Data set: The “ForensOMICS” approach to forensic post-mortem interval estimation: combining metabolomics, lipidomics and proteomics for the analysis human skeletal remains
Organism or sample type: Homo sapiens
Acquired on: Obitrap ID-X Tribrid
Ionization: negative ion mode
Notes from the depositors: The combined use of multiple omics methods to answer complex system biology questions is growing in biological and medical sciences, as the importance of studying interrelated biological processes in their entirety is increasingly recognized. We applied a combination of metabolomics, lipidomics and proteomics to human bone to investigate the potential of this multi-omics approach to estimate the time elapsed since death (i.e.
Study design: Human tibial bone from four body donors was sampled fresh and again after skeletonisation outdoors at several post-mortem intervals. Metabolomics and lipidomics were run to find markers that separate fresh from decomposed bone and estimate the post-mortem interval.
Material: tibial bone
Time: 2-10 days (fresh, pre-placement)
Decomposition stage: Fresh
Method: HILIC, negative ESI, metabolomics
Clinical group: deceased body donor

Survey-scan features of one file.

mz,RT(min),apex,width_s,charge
861.576,8.30,7.0e4,6,-
877.589,8.30,6.5e4,6,1
826.565,8.30,4.6e4,6,-
867.615,8.30,3.9e4,6,-
439.352,8.30,3.9e4,4,-
757.676,8.31,1.4e5,4,-
1074.749,8.31,9.4e4,7,1
848.628,8.31,9.3e4,19,-
890.639,8.31,8.3e4,6,-
824.592,8.31,8.0e4,2,-
942.670,8.31,7.5e4,13,-
905.631,8.31,7.4e4,6,-
1056.739,8.31,7.2e4,10,-
720.408,8.31,3.9e4,4,-
1062.741,8.32,1.8e5,5,1
907.647,8.32,1.6e5,36,-
845.627,8.32,1.3e5,5,-
882.635,8.32,1.1e5,25,-
951.668,8.32,9.5e4,22,-
909.702,8.32,9.2e4,5,-
828.640,8.32,5.0e4,8,-
779.565,8.32,4.9e4,3,-
1029.539,8.32,4.2e4,4,-
935.719,8.33,9.0e4,4,1
985.612,8.33,7.5e4,6,1
931.645,8.33,6.4e4,7,1
991.626,8.33,6.3e4,5,-
1089.757,8.33,5.7e4,4,-
511.174,8.33,5.5e4,17,-
795.634,8.33,1.4e5,3,-
849.605,8.33,1.3e5,8,1
789.553,8.33,1.2e5,3,-
941.667,8.33,1.0e5,25,-
979.775,8.33,6.9e4,9,-
828.599,8.33,6.2e4,6,-
1102.704,8.33,5.8e4,10,-
824.627,8.33,4.8e4,15,-
823.588,8.34,1.2e5,7,-
1193.935,8.34,9.8e4,4,-
891.691,8.34,8.9e4,5,1
904.653,8.34,8.9e4,11,-
1127.716,8.34,8.1e4,7,-
1195.940,8.34,5.9e4,5,-
997.771,8.34,5.8e4,11,1
1069.809,8.34,5.7e4,7,-
879.617,8.34,5.4e4,4,-
823.663,8.34,4.7e4,13,-
904.607,8.34,4.5e4,4,-
784.379,8.34,4.2e4,5,-
852.655,8.35,1.8e5,4,1
974.677,8.35,8.7e4,6,-
1088.757,8.35,7.8e4,6,-
860.621,8.35,6.4e4,16,-
850.643,8.35,5.4e4,3,-
795.931,8.36,8.2e4,6,-
954.732,8.36,6.7e4,8,-
1101.699,8.36,5.9e4,20,-
788.609,8.36,5.4e4,12,-
959.599,8.37,8.0e4,3,-
1036.724,8.37,7.3e4,13,-
993.584,8.37,7.1e4,11,-
1043.704,8.37,5.3e4,4,-
1053.810,8.37,4.5e4,4,-
726.384,8.37,4.3e4,106,-
846.630,8.38,6.0e4,7,-
1011.762,8.38,5.1e4,7,-
1051.753,8.38,4.9e4,6,-
446.904,8.38,4.7e4,5,-
953.728,8.39,1.1e5,11,-
842.655,8.39,5.4e4,4,-
754.548,8.39,5.3e4,17,-
867.549,8.39,4.7e4,2,-
773.568,8.39,4.3e4,3,-
794.613,8.40,6.7e4,4,-
761.591,8.41,2.4e5,5,-
1039.732,8.41,1.2e5,22,-
769.613,8.41,1.1e5,7,1
929.671,8.41,8.8e4,8,-
1038.710,8.41,8.5e4,29,-
861.607,8.41,7.5e4,7,-
913.607,8.41,5.7e4,7,-
873.606,8.41,5.6e4,6,-
655.494,8.41,5.3e4,8,-
1183.950,8.41,5.3e4,3,-
856.617,8.41,5.0e4,17,-
961.551,8.42,1.2e5,6,-
868.653,8.42,1.2e5,22,-
1167.920,8.42,1.2e5,4,-
759.576,8.42,1.0e5,7,-
890.670,8.42,9.2e4,5,-
967.568,8.42,6.3e4,5,-
1079.713,8.42,6.1e4,6,-
778.584,8.42,4.6e4,7,-
820.628,8.43,5.4e4,8,-
895.645,8.43,8.7e4,3,-
877.589,8.43,7.5e4,4,1
700.443,8.43,4.0e4,5,-
598.540,8.44,1.3e5,5,1
744.552,8.44,8.6e4,5,-
932.684,8.44,7.2e4,16,-
